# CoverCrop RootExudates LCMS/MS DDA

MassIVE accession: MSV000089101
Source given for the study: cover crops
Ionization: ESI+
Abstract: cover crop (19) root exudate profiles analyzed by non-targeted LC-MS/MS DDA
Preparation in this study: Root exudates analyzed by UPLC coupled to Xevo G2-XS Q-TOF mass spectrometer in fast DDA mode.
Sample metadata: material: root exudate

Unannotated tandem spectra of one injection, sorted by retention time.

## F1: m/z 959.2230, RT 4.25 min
mz,intensity
957.5016,58
956.4222,79
955.4203,57
952.6124,53
951.0034,57
950.2012,75
944.0075,54
941.2242,63
939.6244,100
934.1870,58
929.3618,53
790.9577,82
695.1624,70
685.0557,59

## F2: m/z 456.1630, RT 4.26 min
mz,intensity
439.1508,18
412.2803,16
311.0829,27
310.0766,100
310.0591,51
266.1570,16
235.1443,14
229.1577,17
223.0682,14
191.1063,16
180.0271,17
127.0784,14
114.0908,16
100.1144,14

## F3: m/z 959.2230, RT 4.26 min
mz,intensity
957.4194,60
956.3976,80
956.2167,63
954.6765,57
954.0143,70
950.3966,77
947.0194,100
941.0695,58
918.9359,77
892.3806,99
803.4050,57
558.0844,58
546.7582,55
492.1820,65

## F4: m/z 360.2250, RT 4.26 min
mz,intensity
360.2201,100
326.3246,15
303.1548,14
278.1280,20
254.1291,12
250.8297,16
246.1385,32
245.1496,14
228.1209,12
228.0720,14
211.1101,15
128.0340,20
114.0961,20
112.1127,13

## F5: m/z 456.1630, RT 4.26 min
mz,intensity
438.1784,25
415.1862,10
379.1305,13
367.7120,22
344.1116,10
311.0746,14
310.0725,100
295.0504,14
294.9897,13
229.1507,21
180.0275,21
147.1233,9
129.1152,18
126.0723,10

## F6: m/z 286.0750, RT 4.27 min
mz,intensity
251.1986,21
245.1854,14
243.1261,18
211.1071,25
205.0972,26
204.9845,18
204.1036,100
193.1200,14
185.0628,12
176.0920,16
149.0216,14
144.0819,18
133.0649,16
118.0640,11

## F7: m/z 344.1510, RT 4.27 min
mz,intensity
327.1780,29
327.1616,28
326.1758,100
283.1577,26
281.1772,40
280.1725,81
229.0838,25
227.1680,30
227.1068,31
205.0890,33
203.0683,34
149.0188,31
133.1055,26
129.0717,26

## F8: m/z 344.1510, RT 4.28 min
mz,intensity
327.1871,16
326.1862,100
326.1665,24
308.1642,53
281.1708,32
280.1717,67
229.0903,23
224.1080,17
220.9527,26
211.1091,18
211.0967,24
203.0705,39
199.1090,26
150.0314,18

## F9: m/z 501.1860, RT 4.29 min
mz,intensity
409.2527,14
386.9812,16
385.9876,51
385.9656,100
357.0295,14
341.9756,16
295.9827,30
253.1623,14
251.9900,19
242.0028,17
175.1012,18
149.0237,55
143.0881,15
140.0819,14

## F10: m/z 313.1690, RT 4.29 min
mz,intensity
296.1620,26
295.2033,32
267.2012,28
231.0922,35
230.1261,51
227.1256,100
212.0971,25
211.1197,36
210.1067,48
209.1242,25
190.0003,30
183.0914,30
170.0925,28
169.0849,85

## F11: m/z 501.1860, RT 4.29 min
mz,intensity
501.1837,27
469.2476,22
465.3327,19
385.9756,100
357.0265,71
354.0497,19
341.9865,28
336.2217,37
313.9927,22
269.9993,24
267.9823,23
242.0058,41
226.0185,22
149.0263,31

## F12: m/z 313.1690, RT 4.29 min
mz,intensity
313.1678,100
285.1859,56
268.1795,83
252.1482,54
242.0912,58
239.1246,39
227.1230,50
226.1280,65
208.1080,42
191.0910,40
191.0061,39
170.1001,48
154.0722,56
147.1260,44
